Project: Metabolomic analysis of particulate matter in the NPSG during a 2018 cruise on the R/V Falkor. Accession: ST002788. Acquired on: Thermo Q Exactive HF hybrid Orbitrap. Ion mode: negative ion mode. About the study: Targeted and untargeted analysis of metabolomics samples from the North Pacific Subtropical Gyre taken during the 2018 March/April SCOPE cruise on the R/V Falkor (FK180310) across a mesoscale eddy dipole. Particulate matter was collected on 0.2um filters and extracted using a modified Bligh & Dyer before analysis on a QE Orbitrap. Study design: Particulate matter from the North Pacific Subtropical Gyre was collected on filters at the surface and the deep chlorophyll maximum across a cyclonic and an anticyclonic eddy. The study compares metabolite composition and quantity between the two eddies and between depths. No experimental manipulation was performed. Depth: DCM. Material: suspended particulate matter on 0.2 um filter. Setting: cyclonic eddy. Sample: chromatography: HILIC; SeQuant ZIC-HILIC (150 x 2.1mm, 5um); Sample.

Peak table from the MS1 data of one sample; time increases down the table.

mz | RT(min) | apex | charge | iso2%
235.119 | 10.00 | 1.1e5 | - | -
217.072 | 10.02 | 1.4e5 | - | -
155.071 | 10.02 | 1.1e5 | - | -
229.108 | 10.02 | 7.6e4 | - | -
60.869 | 10.03 | 5.0e5 | - | -
127.039 | 10.03 | 2.7e5 | - | -
128.034 | 10.03 | 1.3e5 | - | -
61.009 | 10.03 | 1.2e5 | - | -
201.113 | 10.03 | 9.6e4 | - | -
433.076 | 10.05 | 1.4e5 | - | -
60.974 | 10.05 | 1.3e5 | - | -
347.172 | 10.05 | 9.2e4 | - | -
171.138 | 10.05 | 9.0e4 | - | -
241.108 | 10.05 | 7.2e4 | - | -
352.146 | 10.07 | 3.9e5 | - | -
60.975 | 10.07 | 1.4e5 | - | -
61.007 | 10.07 | 1.3e5 | - | -
375.131 | 10.07 | 1.1e5 | - | -
61.010 | 10.07 | 9.9e4 | - | -
127.896 | 10.07 | 7.9e4 | - | -
129.018 | 10.08 | 6.1e5 | - | -
341.109 | 10.08 | 3.6e5 | - | -
388.123 | 10.08 | 2.0e5 | - | -
97.065 | 10.08 | 1.6e5 | - | -
435.074 | 10.08 | 1.3e5 | - | -
233.067 | 10.08 | 1.1e5 | - | -
256.236 | 10.08 | 9.9e4 | - | -
391.123 | 10.10 | 6.0e5 | - | -
159.066 | 10.10 | 4.2e5 | - | -
377.086 | 10.10 | 2.1e5 | - | -
75.008 | 10.10 | 2.0e5 | - | -
375.119 | 10.10 | 1.4e5 | - | -
286.912 | 10.10 | 1.4e5 | - | -
280.104 | 10.10 | 9.0e4 | - | -
307.140 | 10.11 | 1.5e5 | - | -
61.005 | 10.11 | 1.3e5 | - | -
93.960 | 10.13 | 8.1e4 | - | -
61.001 | 10.14 | 3.2e5 | - | -
131.045 | 10.14 | 1.1e5 | - | -
168.004 | 10.16 | 1.0e5 | - | -
60.961 | 10.16 | 9.1e4 | - | -
60.869 | 10.17 | 5.2e5 | - | -
277.130 | 10.17 | 3.1e5 | - | -
71.013 | 10.17 | 2.4e5 | - | -
227.320 | 10.17 | 1.4e5 | - | -
180.030 | 10.17 | 1.2e5 | - | -
291.145 | 10.17 | 1.1e5 | - | -
143.034 | 10.17 | 7.8e4 | - | -
247.082 | 10.19 | 9.5e4 | - | -
135.944 | 10.19 | 9.4e4 | - | -
152.034 | 10.19 | 9.4e4 | - | -
335.172 | 10.19 | 7.7e4 | - | -
87.008 | 10.20 | 3.9e5 | - | -
143.070 | 10.22 | 3.0e5 | - | -
114.935 | 10.22 | 2.6e5 | - | -
166.022 | 10.22 | 1.1e5 | - | -
123.901 | 10.23 | 4.1e5 | - | -
317.161 | 10.23 | 1.3e5 | - | -
121.028 | 10.25 | 4.5e5 | - | -
233.103 | 10.25 | 1.8e5 | - | -
61.008 | 10.25 | 1.4e5 | - | -
118.040 | 10.27 | 3.5e5 | - | -
187.061 | 10.27 | 2.6e5 | - | -
115.039 | 10.27 | 1.9e5 | - | -
121.051 | 10.28 | 3.4e5 | - | -
144.056 | 10.28 | 1.2e5 | - | -
113.060 | 10.28 | 1.2e5 | - | -
221.066 | 10.30 | 1.9e5 | - | -
202.073 | 10.30 | 1.1e5 | - | -
151.039 | 10.30 | 7.8e4 | - | -
227.316 | 10.31 | 1.6e5 | - | -
92.024 | 10.33 | 6.3e5 | - | -
68.013 | 10.33 | 5.1e5 | - | -
136.051 | 10.33 | 4.6e5 | - | -
122.035 | 10.33 | 4.2e5 | - | -
107.024 | 10.33 | 3.4e5 | - | -
186.078 | 10.33 | 2.8e5 | - | -
107.043 | 10.33 | 2.7e5 | - | -
125.035 | 10.33 | 1.8e5 | - | -
138.066 | 10.33 | 1.8e5 | - | -
124.051 | 10.33 | 1.5e5 | - | -
146.071 | 10.33 | 1.1e5 | - | -
87.019 | 10.33 | 9.8e4 | - | -
206.952 | 10.33 | 9.7e4 | - | -
172.062 | 10.33 | 9.3e4 | - | -
233.067 | 10.33 | 8.1e4 | - | -
61.027 | 10.34 | 2.2e5 | - | -
261.098 | 10.34 | 7.7e4 | - | -
156.942 | 10.34 | 7.2e4 | - | -
60.967 | 10.36 | 6.0e5 | - | -
61.017 | 10.36 | 2.8e5 | - | -
237.124 | 10.37 | 1.4e5 | - | -
61.024 | 10.37 | 1.0e5 | - | -
80.011 | 10.37 | 1.0e5 | - | -
259.119 | 10.40 | 2.3e5 | - | -
152.034 | 10.40 | 1.3e5 | - | -
104.034 | 10.40 | 1.1e5 | - | -
213.073 | 10.40 | 9.6e4 | - | -
235.082 | 10.42 | 1.2e5 | - | -
153.018 | 10.42 | 1.1e5 | - | -
210.931 | 10.44 | 5.3e5 | - | -
232.925 | 10.44 | 2.1e5 | - | -
227.319 | 10.44 | 1.6e5 | - | -
201.113 | 10.44 | 1.0e5 | - | -
235.119 | 10.44 | 9.5e4 | - | -
116.927 | 10.44 | 9.0e4 | - | -
65.013 | 10.45 | 4.5e5 | - | -
92.024 | 10.45 | 4.2e5 | - | -
134.035 | 10.45 | 4.1e5 | - | -
136.051 | 10.45 | 3.7e5 | - | -
163.062 | 10.45 | 3.5e5 | - | -
123.055 | 10.45 | 3.4e5 | - | -
147.067 | 10.45 | 3.0e5 | - | -
122.035 | 10.45 | 3.0e5 | - | -
150.066 | 10.45 | 2.8e5 | - | -
66.009 | 10.45 | 2.6e5 | - | -
108.019 | 10.45 | 2.3e5 | - | -
121.040 | 10.45 | 1.4e5 | - | -
217.108 | 10.45 | 1.4e5 | - | -
97.040 | 10.45 | 1.4e5 | - | -
114.019 | 10.45 | 1.3e5 | - | -
333.156 | 10.45 | 1.3e5 | - | -
335.172 | 10.45 | 8.8e4 | - | -
100.039 | 10.45 | 8.6e4 | - | -
157.051 | 10.47 | 2.7e5 | - | -
273.098 | 10.47 | 1.6e5 | - | -
93.008 | 10.47 | 1.5e5 | - | -
146.071 | 10.47 | 1.2e5 | - | -
99.019 | 10.47 | 1.2e5 | - | -
198.078 | 10.47 | 1.0e5 | - | -
214.081 | 10.47 | 8.5e4 | - | -
174.889 | 10.48 | 2.0e5 | - | -
74.024 | 10.52 | 5.5e5 | - | -
83.049 | 10.52 | 1.3e5 | - | -
154.946 | 10.53 | 1.8e5 | - | -
134.960 | 10.53 | 1.6e5 | - | -
203.056 | 10.53 | 1.2e5 | - | -
171.102 | 10.53 | 9.3e4 | - | -
129.055 | 10.55 | 2.9e5 | - | -
60.977 | 10.55 | 1.2e5 | - | -
346.056 | 10.56 | 3.3e5 | - | -
249.970 | 10.56 | 2.0e5 | - | -
61.010 | 10.56 | 1.8e5 | - | -
60.967 | 10.58 | 6.0e5 | - | -
68.013 | 10.58 | 5.3e5 | - | -
92.024 | 10.58 | 4.8e5 | - | -
120.056 | 10.58 | 4.7e5 | - | -
65.013 | 10.58 | 4.7e5 | - | -
148.051 | 10.58 | 4.7e5 | - | -
82.029 | 10.58 | 4.6e5 | - | -
134.035 | 10.58 | 4.3e5 | - | -
172.957 | 10.58 | 4.3e5 | - | -
136.051 | 10.58 | 4.3e5 | - | -
163.062 | 10.58 | 4.0e5 | - | -
175.061 | 10.58 | 4.0e5 | - | -
82.040 | 10.58 | 3.5e5 | - | -
105.045 | 10.58 | 3.4e5 | - | -
133.051 | 10.58 | 3.0e5 | - | -
110.035 | 10.58 | 3.0e5 | - | -
107.024 | 10.58 | 3.0e5 | - | -
81.045 | 10.58 | 2.9e5 | - | -
124.051 | 10.58 | 2.7e5 | - | -
177.077 | 10.58 | 2.3e5 | - | -
98.024 | 10.58 | 2.3e5 | - | -
150.066 | 10.58 | 2.3e5 | - | -
95.024 | 10.58 | 2.3e5 | - | -
86.024 | 10.58 | 2.1e5 | - | -
111.055 | 10.58 | 2.1e5 | - | -
162.066 | 10.58 | 2.0e5 | - | -
94.913 | 10.58 | 1.5e5 | - | -
138.066 | 10.58 | 1.5e5 | - | -
168.004 | 10.58 | 1.1e5 | - | -
95.979 | 10.59 | 2.9e5 | - | -
80.011 | 10.59 | 9.2e4 | - | -
215.092 | 10.61 | 2.2e5 | - | -
76.969 | 10.63 | 6.3e5 | - | -
161.081 | 10.63 | 2.2e5 | - | -
61.009 | 10.63 | 1.8e5 | - | -
156.942 | 10.63 | 7.7e4 | - | -
101.060 | 10.64 | 2.1e5 | - | -
60.973 | 10.64 | 1.4e5 | - | -
60.957 | 10.66 | 2.6e5 | - | -
149.994 | 10.66 | 1.7e5 | - | -
352.045 | 10.66 | 1.5e5 | - | -
214.048 | 10.67 | 1.9e5 | - | -
183.067 | 10.67 | 1.3e5 | - | -
275.114 | 10.67 | 1.1e5 | - | -
60.869 | 10.69 | 5.4e5 | - | -
105.959 | 10.69 | 2.2e5 | - | -
61.017 | 10.70 | 6.0e5 | - | -
186.078 | 10.70 | 1.6e5 | - | -
61.001 | 10.72 | 5.8e5 | - | -
85.028 | 10.72 | 3.6e5 | - | -
180.957 | 10.72 | 1.2e5 | - | -
206.952 | 10.72 | 8.1e4 | - | -
122.035 | 10.74 | 1.5e5 | - | -
110.035 | 10.74 | 1.5e5 | - | -
263.114 | 10.74 | 1.1e5 | - | -
108.019 | 10.74 | 1.0e5 | - | -
152.034 | 10.75 | 1.3e5 | - | -
